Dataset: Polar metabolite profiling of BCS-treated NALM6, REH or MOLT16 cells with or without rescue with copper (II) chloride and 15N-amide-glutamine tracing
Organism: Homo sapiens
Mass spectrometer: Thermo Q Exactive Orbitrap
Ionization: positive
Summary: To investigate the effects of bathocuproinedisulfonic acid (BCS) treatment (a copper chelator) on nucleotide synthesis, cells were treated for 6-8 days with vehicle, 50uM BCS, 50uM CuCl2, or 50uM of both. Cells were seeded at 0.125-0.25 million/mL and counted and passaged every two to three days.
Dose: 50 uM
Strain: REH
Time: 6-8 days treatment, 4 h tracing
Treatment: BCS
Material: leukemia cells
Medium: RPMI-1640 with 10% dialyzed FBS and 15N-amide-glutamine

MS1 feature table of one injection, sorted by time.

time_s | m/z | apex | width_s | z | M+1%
470 | 179.112 | 9.6e4 | 30 | - | -
470 | 185.104 | 7.9e4 | 19 | - | -
472 | 195.136 | 3.9e5 | 34 | - | -
472 | 89.035 | 2.2e5 | 18 | - | -
472 | 124.071 | 1.3e5 | 34 | - | -
472 | 164.093 | 1.2e5 | 9 | - | -
475 | 230.113 | 8.1e5 | 25 | - | -
475 | 406.123 | 7.5e5 | 27 | 1 | 23
475 | 341.144 | 7.2e5 | 16 | - | -
475 | 155.093 | 3.3e5 | 53 | - | -
475 | 183.088 | 2.2e5 | 53 | - | -
475 | 124.096 | 1.9e5 | 25 | - | -
475 | 144.077 | 1.6e5 | 52 | - | -
475 | 141.077 | 1.6e5 | 50 | - | -
475 | 142.061 | 1.5e5 | 62 | - | -
475 | 343.138 | 9.7e4 | 9 | - | -
475 | 100.051 | 9.5e4 | 24 | - | -
475 | 329.046 | 9.0e4 | 13 | - | -
475 | 150.128 | 8.8e4 | 34 | - | -
476 | 209.077 | 1.4e5 | 47 | - | -
476 | 88.022 | 8.6e4 | 7 | - | -
478 | 124.123 | 4.0e5 | 25 | - | -
478 | 179.082 | 1.1e5 | 21 | - | -
478 | 205.191 | 9.1e4 | 9 | - | -
478 | 118.050 | 9.0e4 | 9 | - | -
479 | 168.077 | 4.5e5 | 16 | - | -
479 | 236.076 | 3.7e5 | 19 | - | -
479 | 198.089 | 1.2e5 | 16 | - | -
479 | 426.123 | 1.1e5 | 13 | - | -
479 | 144.102 | 1.0e5 | 15 | - | -
479 | 172.133 | 9.2e4 | 41 | - | -
479 | 160.024 | 7.8e4 | 13 | - | -
481 | 307.065 | 5.9e5 | 21 | - | -
481 | 359.107 | 3.6e5 | 16 | - | -
481 | 348.091 | 2.6e5 | 12 | - | -
481 | 362.085 | 2.6e5 | 12 | - | -
481 | 165.077 | 2.6e5 | 52 | - | -
481 | 289.054 | 2.5e5 | 21 | - | -
481 | 232.042 | 2.0e5 | 16 | - | -
481 | 316.112 | 1.6e5 | 13 | - | -
481 | 134.071 | 1.2e5 | 21 | - | -
481 | 518.257 | 1.2e5 | 10 | - | -
481 | 413.064 | 8.9e4 | 12 | - | -
481 | 276.107 | 8.9e4 | 27 | - | -
482 | 420.331 | 5.2e5 | 13 | 1 | 28
482 | 173.092 | 5.2e5 | 21 | - | -
482 | 114.066 | 3.9e5 | 47 | - | -
482 | 346.086 | 3.7e5 | 12 | - | -
482 | 236.014 | 2.9e5 | 25 | - | -
482 | 162.040 | 2.8e5 | 16 | - | -
482 | 347.107 | 2.6e5 | 12 | - | -
482 | 259.092 | 2.3e5 | 15 | - | -
482 | 245.126 | 1.6e5 | 10 | - | -
482 | 168.066 | 1.5e5 | 9 | - | -
482 | 448.119 | 1.5e5 | 7 | - | -
482 | 98.075 | 1.4e5 | 13 | - | -
482 | 313.102 | 1.2e5 | 10 | - | -
482 | 377.165 | 1.1e5 | 33 | - | -
482 | 385.127 | 1.1e5 | 7 | - | -
482 | 94.053 | 8.2e4 | 13 | - | -
484 | 351.042 | 8.2e5 | 10 | 1 | 12
484 | 149.027 | 6.3e5 | 7 | - | -
484 | 124.083 | 6.2e5 | 18 | - | -
484 | 139.074 | 6.2e5 | 13 | - | -
484 | 147.029 | 5.3e5 | 15 | - | -
484 | 280.135 | 5.2e5 | 18 | - | -
484 | 126.066 | 3.8e5 | 64 | - | -
484 | 461.358 | 3.7e5 | 9 | - | -
484 | 138.066 | 3.5e5 | 78 | - | -
484 | 525.147 | 3.1e5 | 9 | - | -
484 | 154.098 | 3.0e5 | 21 | - | -
484 | 239.149 | 2.9e5 | 10 | - | -
484 | 246.060 | 2.8e5 | 15 | - | -
484 | 810.129 | 2.8e5 | 9 | - | -
484 | 444.378 | 2.2e5 | 19 | - | -
484 | 364.134 | 1.9e5 | 10 | - | -
484 | 346.123 | 1.8e5 | 10 | - | -
484 | 318.128 | 1.7e5 | 18 | - | -
484 | 195.088 | 1.6e5 | 9 | - | -
484 | 285.093 | 1.6e5 | 15 | - | -
484 | 119.090 | 1.6e5 | 16 | - | -
484 | 98.068 | 1.5e5 | 6 | - | -
484 | 182.093 | 1.5e5 | 10 | - | -
484 | 367.015 | 1.5e5 | 7 | - | -
484 | 212.056 | 1.3e5 | 28 | - | -
484 | 130.159 | 1.2e5 | 25 | - | -
484 | 292.065 | 1.2e5 | 12 | - | -
484 | 291.118 | 1.1e5 | 24 | - | -
484 | 180.113 | 1.1e5 | 19 | - | -
484 | 209.104 | 1.1e5 | 30 | - | -
484 | 474.081 | 1.0e5 | 9 | - | -
484 | 189.196 | 9.4e4 | 22 | - | -
484 | 680.474 | 9.4e4 | 10 | - | -
484 | 144.029 | 9.0e4 | 9 | - | -
485 | 721.503 | 2.9e5 | 18 | 1 | 51
485 | 457.303 | 1.5e5 | 19 | - | -
485 | 307.039 | 1.5e5 | 7 | - | -
485 | 194.118 | 1.2e5 | 19 | - | -
485 | 202.181 | 8.0e4 | 13 | - | -
488 | 172.067 | 8.8e5 | 10 | - | -
488 | 85.076 | 7.9e5 | 6 | - | -
488 | 87.092 | 7.6e5 | 6 | - | -
488 | 375.082 | 1.9e5 | 9 | - | -
491 | 102.066 | 1.6e5 | 6 | - | -
492 | 292.113 | 4.8e5 | 10 | - | -
492 | 161.092 | 2.5e5 | 7 | - | -
492 | 199.145 | 8.1e4 | 16 | - | -
494 | 121.040 | 9.2e5 | 7 | - | -
494 | 248.076 | 8.5e5 | 7 | - | -
494 | 186.076 | 8.3e5 | 6 | - | -
494 | 256.045 | 7.9e5 | 7 | - | -
494 | 123.055 | 7.4e5 | 7 | - | -
494 | 271.091 | 7.0e5 | 6 | - | -
494 | 172.061 | 6.8e5 | 7 | - | -
494 | 228.195 | 6.5e5 | 6 | - | -
494 | 180.087 | 6.5e5 | 7 | - | -
494 | 234.097 | 5.9e5 | 7 | - | -
494 | 377.117 | 5.8e5 | 7 | - | -
494 | 286.102 | 5.4e5 | 9 | - | -
494 | 160.061 | 5.4e5 | 7 | - | -
494 | 296.130 | 4.9e5 | 7 | - | -
494 | 230.113 | 4.9e5 | 7 | - | -
494 | 288.118 | 4.6e5 | 6 | - | -
494 | 230.065 | 4.6e5 | 7 | - | -
494 | 296.096 | 4.5e5 | 7 | - | -
494 | 327.102 | 4.5e5 | 6 | - | -
494 | 171.077 | 4.5e5 | 7 | - | -
494 | 140.071 | 4.4e5 | 6 | - | -
494 | 328.113 | 4.2e5 | 6 | - | -
494 | 307.125 | 4.2e5 | 6 | - | -
494 | 221.113 | 4.1e5 | 9 | - | -
494 | 127.050 | 4.1e5 | 7 | - | -
494 | 216.050 | 4.1e5 | 6 | - | -
494 | 149.035 | 4.1e5 | 9 | - | -
494 | 237.108 | 4.1e5 | 7 | - | -
494 | 269.076 | 4.0e5 | 7 | - | -
494 | 295.112 | 4.0e5 | 7 | - | -
494 | 174.076 | 3.8e5 | 7 | - | -
494 | 144.066 | 3.8e5 | 7 | - | -
494 | 225.087 | 3.8e5 | 6 | - | -
494 | 417.113 | 3.3e5 | 9 | - | -
494 | 253.104 | 3.2e5 | 7 | - | -
494 | 332.107 | 3.0e5 | 10 | - | -
494 | 196.061 | 2.9e5 | 9 | - | -
494 | 399.249 | 2.9e5 | 9 | - | -
494 | 347.087 | 2.8e5 | 9 | - | -
494 | 129.066 | 2.8e5 | 31 | - | -
494 | 359.038 | 2.7e5 | 7 | - | -
494 | 243.097 | 2.5e5 | 10 | - | -
494 | 109.040 | 2.5e5 | 7 | - | -
494 | 280.102 | 2.4e5 | 12 | - | -
494 | 227.102 | 2.4e5 | 7 | - | -
494 | 460.203 | 2.3e5 | 10 | - | -
494 | 426.095 | 2.3e5 | 4 | - | -
494 | 269.039 | 2.2e5 | 9 | - | -
494 | 760.578 | 2.2e5 | 25 | - | -
494 | 243.047 | 2.2e5 | 4 | - | -
494 | 174.088 | 2.2e5 | 7 | - | -
494 | 129.102 | 2.1e5 | 25 | - | -
494 | 341.144 | 2.1e5 | 6 | - | -
494 | 135.081 | 2.0e5 | 33 | - | -
494 | 279.117 | 1.9e5 | 22 | - | -
494 | 384.091 | 1.8e5 | 4 | - | -
494 | 280.114 | 1.8e5 | 6 | - | -
494 | 274.091 | 1.8e5 | 10 | - | -
494 | 151.050 | 1.7e5 | 7 | - | -
494 | 163.072 | 1.7e5 | 10 | - | -
494 | 123.041 | 1.7e5 | 7 | - | -
494 | 318.092 | 1.7e5 | 7 | - | -
494 | 245.113 | 1.7e5 | 27 | - | -
494 | 248.123 | 1.6e5 | 24 | - | -
494 | 228.098 | 1.6e5 | 19 | - | -
494 | 346.123 | 1.5e5 | 28 | - | -
494 | 212.165 | 1.5e5 | 27 | - | -
494 | 415.097 | 1.4e5 | 30 | - | -
494 | 334.112 | 1.4e5 | 18 | - | -
494 | 353.086 | 1.1e5 | 12 | - | -
494 | 165.051 | 9.9e4 | 15 | - | -
495 | 304.113 | 7.7e5 | 7 | - | -
495 | 269.099 | 6.6e5 | 7 | 1 | 22
495 | 192.043 | 5.4e5 | 22 | - | -
495 | 287.086 | 5.2e5 | 7 | - | -
495 | 239.066 | 5.0e5 | 7 | - | -
495 | 359.107 | 4.8e5 | 7 | - | -
495 | 403.097 | 4.3e5 | 7 | - | -
495 | 358.123 | 4.0e5 | 7 | - | -
495 | 326.087 | 3.9e5 | 10 | - | -
495 | 262.102 | 3.5e5 | 6 | - | -
495 | 147.029 | 3.4e5 | 7 | - | -
495 | 272.087 | 3.4e5 | 7 | - | -
495 | 169.061 | 3.3e5 | 7 | - | -
495 | 438.100 | 3.3e5 | 4 | - | -
495 | 276.090 | 3.3e5 | 9 | - | -
495 | 112.040 | 3.1e5 | 55 | - | -
495 | 303.048 | 3.0e5 | 4 | - | -
495 | 300.993 | 2.9e5 | 6 | - | -
495 | 331.043 | 2.9e5 | 6 | - | -
495 | 199.072 | 2.7e5 | 6 | - | -
495 | 186.053 | 2.6e5 | 7 | - | -
495 | 430.107 | 2.4e5 | 6 | - | -
495 | 472.110 | 2.4e5 | 7 | - | -
495 | 231.110 | 2.3e5 | 13 | - | -
495 | 192.122 | 2.3e5 | 24 | - | -
495 | 305.000 | 2.2e5 | 6 | - | -
495 | 85.028 | 2.2e5 | 28 | - | -
495 | 238.082 | 2.2e5 | 7 | - | -
495 | 103.039 | 2.2e5 | 27 | - | -
495 | 317.096 | 2.1e5 | 7 | - | -
495 | 387.102 | 2.1e5 | 6 | - | -
495 | 500.106 | 2.0e5 | 9 | - | -
495 | 177.088 | 1.9e5 | 7 | - | -
495 | 272.076 | 1.7e5 | 9 | - | -
495 | 373.122 | 1.6e5 | 12 | - | -
495 | 375.102 | 1.4e5 | 16 | - | -
495 | 194.085 | 1.4e5 | 34 | - | -
495 | 299.086 | 1.3e5 | 7 | - | -
495 | 311.107 | 1.3e5 | 35 | - | -
495 | 164.067 | 1.2e5 | 52 | - | -
495 | 356.107 | 1.2e5 | 18 | - | -
495 | 416.129 | 1.2e5 | 16 | - | -
495 | 96.045 | 1.1e5 | 18 | - | -
495 | 176.093 | 1.1e5 | 15 | - | -
495 | 246.108 | 1.0e5 | 13 | - | -
498 | 101.071 | 9.0e5 | 9 | - | -
498 | 149.082 | 8.2e5 | 12 | - | -
498 | 87.092 | 6.9e5 | 18 | - | -
498 | 128.118 | 6.2e5 | 6 | - | -
498 | 103.087 | 5.7e5 | 15 | - | -
498 | 89.071 | 2.6e5 | 35 | - | -
498 | 124.095 | 2.5e5 | 6 | - | -
498 | 75.055 | 1.4e5 | 22 | - | -
498 | 97.040 | 1.0e5 | 7 | - | -
500 | 113.107 | 2.4e5 | 49 | - | -
500 | 102.128 | 1.8e5 | 19 | - | -
501 | 122.071 | 2.1e5 | 15 | - | -
501 | 84.056 | 1.5e5 | 41 | - | -
503 | 220.119 | 8.6e4 | 6 | - | -
506 | 319.123 | 6.8e5 | 9 | - | -
506 | 666.130 | 6.1e5 | 9 | - | -
506 | 216.087 | 4.6e5 | 15 | - | -
506 | 143.045 | 3.9e5 | 13 | - | -
506 | 261.107 | 3.7e5 | 9 | - | -
506 | 399.086 | 3.4e5 | 12 | - | -
506 | 218.085 | 3.3e5 | 9 | - | -
506 | 230.065 | 3.3e5 | 15 | - | -
506 | 154.050 | 3.1e5 | 13 | - | -
506 | 332.060 | 2.9e5 | 13 | - | -
506 | 393.111 | 2.9e5 | 9 | - | -
506 | 463.119 | 2.6e5 | 12 | - | -
506 | 290.098 | 2.4e5 | 24 | - | -
506 | 344.057 | 2.4e5 | 15 | - | -
506 | 378.102 | 2.1e5 | 15 | - | -
506 | 550.116 | 2.0e5 | 9 | - | -
506 | 299.086 | 2.0e5 | 13 | - | -
506 | 358.054 | 1.9e5 | 15 | - | -
506 | 383.091 | 1.9e5 | 10 | - | -
506 | 128.071 | 1.7e5 | 22 | - | -
506 | 227.183 | 1.7e5 | 31 | - | -
506 | 212.055 | 1.6e5 | 19 | - | -
506 | 194.085 | 1.4e5 | 10 | - | -
506 | 513.120 | 1.4e5 | 9 | - | -
506 | 152.034 | 1.1e5 | 24 | - | -
507 | 210.061 | 8.5e5 | 18 | - | -
507 | 244.190 | 5.5e5 | 13 | - | -
507 | 354.082 | 4.9e5 | 7 | - | -
507 | 259.092 | 4.4e5 | 10 | - | -
507 | 241.082 | 2.9e5 | 10 | - | -
507 | 223.092 | 2.9e5 | 15 | - | -
507 | 171.040 | 2.7e5 | 15 | - | -
507 | 193.048 | 2.7e5 | 13 | - | -
507 | 322.105 | 2.5e5 | 9 | - | -
507 | 337.086 | 2.5e5 | 12 | - | -
507 | 317.096 | 2.2e5 | 15 | - | -
507 | 172.133 | 1.7e5 | 30 | - | -
507 | 168.066 | 1.6e5 | 21 | - | -
507 | 147.040 | 1.5e5 | 10 | - | -
507 | 234.077 | 1.4e5 | 9 | - | -
507 | 228.098 | 1.2e5 | 12 | - | -
507 | 178.035 | 1.1e5 | 16 | - | -
509 | 321.091 | 9.2e5 | 13 | - | -
509 | 264.071 | 9.1e5 | 13 | - | -
509 | 248.076 | 8.8e5 | 13 | - | -
509 | 220.082 | 8.0e5 | 12 | - | -
509 | 214.032 | 7.8e5 | 13 | - | -
509 | 158.154 | 7.7e5 | 12 | - | -
509 | 302.097 | 7.6e5 | 12 | - | -
509 | 236.076 | 7.3e5 | 13 | - | -
509 | 239.066 | 7.0e5 | 13 | - | -
509 | 208.082 | 6.9e5 | 12 | - | -
509 | 262.091 | 6.8e5 | 10 | - | -
509 | 305.097 | 6.7e5 | 10 | - | -
509 | 164.056 | 6.5e5 | 12 | - | -
509 | 256.045 | 6.3e5 | 13 | - | -
509 | 190.072 | 6.2e5 | 13 | - | -
509 | 261.071 | 6.1e5 | 9 | - | -
509 | 191.103 | 5.9e5 | 13 | - | -
509 | 327.128 | 5.9e5 | 13 | - | -
509 | 206.102 | 5.6e5 | 9 | - | -
509 | 286.102 | 5.6e5 | 13 | - | -
509 | 266.086 | 5.4e5 | 16 | - | -
509 | 292.113 | 5.3e5 | 13 | - | -
509 | 142.050 | 5.2e5 | 15 | - | -
509 | 251.095 | 5.2e5 | 10 | - | -
509 | 265.102 | 5.1e5 | 15 | - | -
509 | 245.076 | 5.0e5 | 15 | - | -
509 | 213.087 | 4.9e5 | 13 | - | -
509 | 315.080 | 4.9e5 | 12 | - | -
509 | 410.082 | 4.8e5 | 10 | - | -
509 | 303.081 | 4.7e5 | 15 | - | -
509 | 381.052 | 4.7e5 | 10 | - | -
509 | 183.077 | 4.7e5 | 13 | - | -
509 | 288.118 | 4.7e5 | 13 | - | -
509 | 171.077 | 4.7e5 | 12 | - | -
509 | 157.061 | 4.6e5 | 7 | - | -
509 | 230.113 | 4.5e5 | 13 | - | -
509 | 288.070 | 4.4e5 | 10 | - | -
509 | 258.060 | 4.3e5 | 12 | - | -
509 | 128.034 | 4.3e5 | 12 | - | -
509 | 146.045 | 4.3e5 | 13 | - | -
509 | 147.077 | 4.2e5 | 13 | - | -
509 | 364.097 | 4.2e5 | 12 | - | -
509 | 333.092 | 4.2e5 | 10 | - | -
509 | 227.066 | 4.1e5 | 15 | - | -
509 | 273.071 | 4.1e5 | 13 | - | -
509 | 221.113 | 4.1e5 | 13 | - | -
509 | 182.082 | 3.9e5 | 12 | - | -
509 | 204.050 | 3.8e5 | 12 | - | -
509 | 246.060 | 3.8e5 | 13 | - | -
509 | 415.079 | 3.7e5 | 10 | - | -
509 | 433.090 | 3.6e5 | 10 | - | -
509 | 318.080 | 3.5e5 | 13 | - | -
509 | 307.065 | 3.2e5 | 15 | - | -
509 | 153.066 | 3.2e5 | 10 | - | -
509 | 291.081 | 3.2e5 | 10 | - | -
509 | 218.066 | 3.1e5 | 25 | - | -
509 | 285.071 | 3.1e5 | 13 | - | -
509 | 306.081 | 3.1e5 | 15 | - | -
509 | 140.034 | 3.1e5 | 13 | - | -
509 | 291.051 | 3.0e5 | 10 | - | -
509 | 239.139 | 2.9e5 | 13 | - | -
509 | 195.077 | 2.8e5 | 13 | - | -
509 | 246.000 | 2.8e5 | 13 | - | -
509 | 403.096 | 2.8e5 | 12 | - | -
509 | 188.056 | 2.7e5 | 15 | - | -
509 | 158.045 | 2.7e5 | 12 | - | -
509 | 345.102 | 2.7e5 | 10 | - | -
509 | 387.102 | 2.7e5 | 10 | - | -
509 | 205.082 | 2.6e5 | 12 | - | -
509 | 228.062 | 2.6e5 | 10 | - | -
509 | 126.055 | 2.5e5 | 15 | - | -
509 | 144.982 | 2.5e5 | 7 | - | -
509 | 176.056 | 2.3e5 | 13 | - | -
509 | 289.102 | 2.3e5 | 9 | - | -
509 | 246.108 | 2.3e5 | 7 | - | -
509 | 215.103 | 2.3e5 | 15 | - | -
509 | 243.061 | 2.2e5 | 9 | - | -
509 | 169.061 | 2.2e5 | 28 | - | -
509 | 397.072 | 2.2e5 | 16 | - | -
509 | 289.053 | 2.2e5 | 12 | - | -
509 | 286.054 | 2.1e5 | 22 | - | -
509 | 376.133 | 2.1e5 | 24 | - | -
509 | 285.093 | 2.1e5 | 10 | - | -
509 | 335.107 | 2.1e5 | 16 | - | -
509 | 349.086 | 2.1e5 | 12 | - | -
509 | 292.065 | 2.0e5 | 18 | - | -
509 | 401.213 | 2.0e5 | 13 | - | -
509 | 339.101 | 2.0e5 | 10 | - | -
509 | 405.113 | 2.0e5 | 27 | - | -
509 | 200.056 | 2.0e5 | 13 | - | -
509 | 308.096 | 2.0e5 | 15 | - | -
509 | 308.077 | 1.9e5 | 10 | - | -
509 | 160.024 | 1.9e5 | 13 | - | -
509 | 232.093 | 1.9e5 | 13 | - | -
509 | 272.076 | 1.8e5 | 13 | - | -
509 | 181.061 | 1.8e5 | 9 | - | -
509 | 348.139 | 1.7e5 | 19 | - | -
509 | 136.076 | 1.7e5 | 12 | - | -
509 | 324.091 | 1.7e5 | 12 | - | -
509 | 234.061 | 1.7e5 | 16 | - | -
509 | 316.112 | 1.6e5 | 13 | - | -
509 | 196.074 | 1.6e5 | 9 | - | -
509 | 233.113 | 1.6e5 | 13 | - | -
509 | 361.123 | 1.6e5 | 10 | - | -
509 | 320.096 | 1.5e5 | 18 | - | -
509 | 240.098 | 1.5e5 | 10 | - | -
509 | 72.044 | 1.5e5 | 28 | - | -
509 | 243.047 | 1.5e5 | 10 | - | -
509 | 256.263 | 1.5e5 | 15 | - | -
509 | 378.149 | 1.5e5 | 15 | - | -
509 | 186.040 | 1.5e5 | 12 | - | -
509 | 331.112 | 1.4e5 | 16 | - | -
509 | 189.051 | 1.4e5 | 13 | - | -
509 | 267.118 | 1.4e5 | 13 | - | -
509 | 332.096 | 1.3e5 | 15 | - | -
509 | 144.029 | 1.3e5 | 24 | - | -
509 | 186.088 | 1.3e5 | 10 | - | -
510 | 316.063 | 3.2e5 | 13 | - | -
510 | 563.109 | 2.8e5 | 10 | - | -
510 | 297.068 | 1.1e5 | 13 | - | -
513 | 124.082 | 7.8e5 | 7 | - | -
